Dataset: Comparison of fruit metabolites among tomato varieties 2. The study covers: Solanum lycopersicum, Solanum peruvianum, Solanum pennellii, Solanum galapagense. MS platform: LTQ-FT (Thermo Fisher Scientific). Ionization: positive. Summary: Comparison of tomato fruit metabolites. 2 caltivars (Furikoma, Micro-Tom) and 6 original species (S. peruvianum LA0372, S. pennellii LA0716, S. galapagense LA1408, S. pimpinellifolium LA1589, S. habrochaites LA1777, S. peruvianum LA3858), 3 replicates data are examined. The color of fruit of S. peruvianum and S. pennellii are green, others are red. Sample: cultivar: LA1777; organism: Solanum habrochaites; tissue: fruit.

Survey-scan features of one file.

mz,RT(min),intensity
309.999,52.38,2.4e4
782.589,52.38,1.7e4
223.436,52.38,8.2e3
271.189,52.38,6.3e3
1103.712,52.44,1.2e4
311.995,52.44,9.1e3
553.264,52.44,8.8e3
960.668,52.47,2.1e4
376.050,52.47,6.1e3
610.263,52.47,5.7e3
1140.621,52.50,6.2e3
379.044,52.56,6.5e3
541.273,52.56,5.9e3
308.001,52.59,2.4e4
696.508,52.59,8.6e3
611.276,52.61,7.6e3
1126.697,52.64,6.8e3
810.437,52.64,6.3e3
378.040,52.67,4.4e4
378.047,52.70,1.1e4
432.312,52.73,1.3e4
381.036,52.79,2.5e4
553.264,52.79,1.1e4
378.020,52.79,4.9e3
742.543,52.85,1.2e4
783.545,52.85,8.5e3
1101.661,52.85,7.4e3
1118.688,52.85,5.4e3
810.880,52.88,8.8e3
380.043,52.88,6.8e3
309.999,52.91,2.3e4
610.262,52.91,7.6e3
377.046,52.91,7.1e3
1125.692,52.94,3.7e4
415.199,52.94,1.2e4
1125.646,52.94,6.3e3
377.038,53.00,1.3e4
1139.695,53.00,6.5e3
308.001,53.03,2.6e4
381.037,53.03,2.5e4
376.023,53.03,6.8e3
540.939,53.09,8.2e3
811.401,53.09,8.0e3
459.361,53.12,1.0e4
829.512,53.12,8.4e3
381.031,53.12,6.5e3
824.559,53.15,4.2e4
789.521,53.18,1.1e4
790.522,53.18,1.0e4
1124.725,53.18,6.7e3
782.540,53.24,9.7e3
380.041,53.24,6.5e3
308.002,53.27,2.3e4
1142.662,53.27,7.5e3
309.998,53.36,2.3e4
818.416,53.36,1.1e4
1140.621,53.36,6.2e3
774.613,53.45,1.3e4
1103.709,53.45,9.4e3
610.304,53.45,5.6e3
609.239,53.52,6.4e3
235.179,53.55,7.3e4
786.607,53.55,8.1e3
1125.647,53.55,7.4e3
266.233,53.58,1.3e4
811.907,53.58,5.2e3
282.279,53.64,1.3e4
541.283,53.67,1.6e4
470.358,53.67,1.1e4
797.602,53.70,1.3e4
617.516,53.70,1.1e4
742.541,53.70,8.1e3
609.240,53.73,4.9e3
282.280,53.76,3.3e4
1123.643,53.76,2.9e4
308.001,53.76,2.7e4
553.264,53.79,1.2e4
844.690,53.79,5.3e3
1118.681,53.79,5.2e3
796.599,53.82,2.4e4
309.994,53.82,5.2e3
379.040,53.88,6.9e4
782.604,53.88,6.6e3
808.561,53.91,1.1e4
378.020,53.91,7.6e3
610.297,53.94,1.2e4
309.998,53.97,2.5e4
1253.541,53.97,9.3e3
810.383,53.97,7.2e3
1123.720,54.00,1.1e4
469.348,54.00,9.3e3
540.604,54.00,7.7e3
1140.621,54.00,7.6e3
810.436,54.00,7.3e3
381.036,54.03,2.3e4
698.524,54.03,1.3e4
782.588,54.03,1.0e4
309.998,54.09,2.0e4
1139.583,54.12,6.8e3
1101.661,54.15,4.8e3
249.206,54.18,8.4e3
1123.746,54.21,5.5e3
308.001,54.24,2.7e4
964.629,54.24,2.3e4
1139.618,54.24,1.1e4
844.690,54.24,1.1e4
609.312,54.24,6.9e3
376.051,54.24,5.6e3
818.416,54.27,1.0e4
235.176,54.27,8.8e3
610.214,54.27,7.5e3
541.283,54.30,1.6e4
382.030,54.30,1.5e4
786.606,54.30,8.9e3
781.560,54.30,8.7e3
553.598,54.30,8.5e3
1133.748,54.34,1.1e4
811.401,54.34,6.3e3
607.255,54.34,5.6e3
381.036,54.37,2.3e4
380.040,54.37,5.1e3
377.043,54.40,6.9e4
770.580,54.40,1.3e4
452.396,54.40,9.7e3
1124.647,54.43,1.9e4
311.995,54.43,9.6e3
237.188,54.43,7.9e3
415.448,54.43,7.1e3
715.538,54.46,7.4e3
752.509,54.50,6.8e3
309.998,54.53,2.8e4
379.044,54.53,6.8e3
810.382,54.53,6.5e3
540.939,54.53,6.3e3
1126.693,54.56,9.2e3
540.622,54.56,5.2e3
1120.733,54.59,7.4e3
308.001,54.63,2.4e4
397.268,54.63,1.9e4
716.560,54.66,4.6e4
1132.745,54.66,1.8e4
1430.108,54.66,1.6e4
397.267,54.69,2.8e4
714.537,54.73,5.8e4
714.567,54.73,3.1e4
714.579,54.73,1.1e4
696.544,54.73,1.1e4
801.623,54.79,1.2e4
609.240,54.79,6.3e3
1428.100,54.82,3.6e4
1119.734,54.82,2.0e4
733.527,54.82,1.8e4
1322.834,54.82,1.6e4
1167.695,54.82,1.5e4
715.571,54.82,1.1e4
1428.033,54.82,7.8e3
610.214,54.82,7.0e3
1125.648,54.82,6.9e3
1123.612,54.86,9.8e3
714.497,54.89,8.0e3
611.296,55.02,5.3e4
415.199,55.05,3.8e4
376.046,55.05,3.0e4
377.038,55.05,2.4e4
376.022,55.05,9.7e3
540.604,55.08,4.0e4
415.449,55.08,2.5e4
539.618,55.08,1.8e4
311.994,55.10,7.0e4
553.264,55.10,6.8e4
381.035,55.10,3.8e4
380.028,55.10,3.3e4
1080.892,55.10,2.0e4
1495.750,55.10,1.7e4
553.253,55.10,9.8e3
307.990,55.10,6.3e3
1115.059,55.13,3.2e4
1080.558,55.13,2.2e4
545.945,55.13,2.0e4
311.002,55.18,8.0e4
553.598,55.18,6.0e4
541.618,55.18,3.3e4
610.304,55.18,2.4e4
394.309,55.18,1.5e4
843.459,55.18,1.5e4
1118.735,55.18,1.4e4
1125.690,55.18,1.4e4
540.627,55.18,1.3e4
553.589,55.18,1.3e4
236.188,55.18,7.8e3
1115.567,55.23,1.3e4
309.988,55.28,6.8e3
309.005,55.35,8.5e4
265.954,55.35,8.4e4
570.327,55.35,3.7e4
1103.710,55.35,2.7e4
312.999,55.35,2.6e4
1218.570,55.35,2.3e4
269.948,55.35,2.1e4
313.993,55.35,2.1e4
1101.662,55.35,1.9e4
609.241,55.35,1.9e4
625.279,55.35,1.9e4
1361.261,55.35,1.8e4
558.587,55.35,1.7e4
534.940,55.35,1.2e4
312.001,55.35,6.4e3
553.935,55.43,1.1e4
267.951,55.48,8.1e4
610.316,55.51,4.8e3
312.005,55.53,4.8e3
267.951,55.56,7.4e4
810.380,55.56,5.6e4
818.895,55.56,1.0e4
553.924,55.56,9.4e3
579.271,55.61,7.6e3
1080.556,55.61,7.1e3
378.039,55.64,4.7e4
265.956,55.64,3.4e4
811.454,55.66,6.4e3
818.393,55.69,5.5e3
1123.640,55.71,7.8e3
265.954,55.74,8.4e4
540.614,55.74,8.0e4
818.920,55.74,7.5e4
829.895,55.74,2.8e4
541.283,55.74,2.8e4
570.829,55.74,2.4e4
269.949,55.74,2.3e4
811.904,55.74,1.8e4
1361.765,55.74,1.7e4
1101.663,55.74,1.6e4
540.604,55.74,1.2e4
553.253,55.74,8.8e3
1217.507,55.74,6.0e3
611.263,55.74,5.9e3
610.244,55.74,5.4e3
830.397,55.76,1.3e4
309.995,55.94,7.2e4
311.002,55.94,5.7e4
236.184,55.94,3.5e4
313.993,55.94,1.2e4
1080.889,55.94,5.9e3
553.251,55.94,5.3e3
1115.571,55.97,1.0e4
810.938,56.00,2.5e4
811.387,56.00,1.4e4
830.397,56.00,1.2e4
579.272,56.02,5.3e3
308.004,56.05,3.3e4
265.954,56.07,5.5e4
810.437,56.07,2.6e4
1361.270,56.07,7.4e3
269.948,56.12,1.8e4
266.958,56.18,6.8e3
579.272,56.30,4.9e3
378.031,56.33,6.3e3
835.419,56.36,6.0e3
309.005,56.38,5.7e4
308.004,56.38,3.6e4
1361.276,56.38,9.4e3
540.604,56.38,5.3e3
1218.576,56.41,1.7e4
1119.740,56.43,8.8e3
1495.742,56.43,7.0e3
267.948,56.49,6.3e3
1123.642,56.54,5.8e3
1115.560,56.56,9.5e3
236.182,56.56,5.9e3
311.001,56.59,5.0e4
1361.770,56.61,7.0e3
611.300,56.61,5.8e3
554.266,56.64,6.1e3
1103.673,56.64,4.8e3
1217.559,56.66,2.8e4
313.993,56.66,1.4e4
1217.511,56.66,5.1e3
1101.734,56.66,5.0e3
308.004,56.69,4.1e4
541.284,56.69,2.2e4
553.932,56.69,1.7e4
579.271,56.69,8.2e3
812.932,56.69,7.3e3
1080.895,56.79,8.6e3
235.185,56.84,6.4e3
235.183,56.87,1.9e4
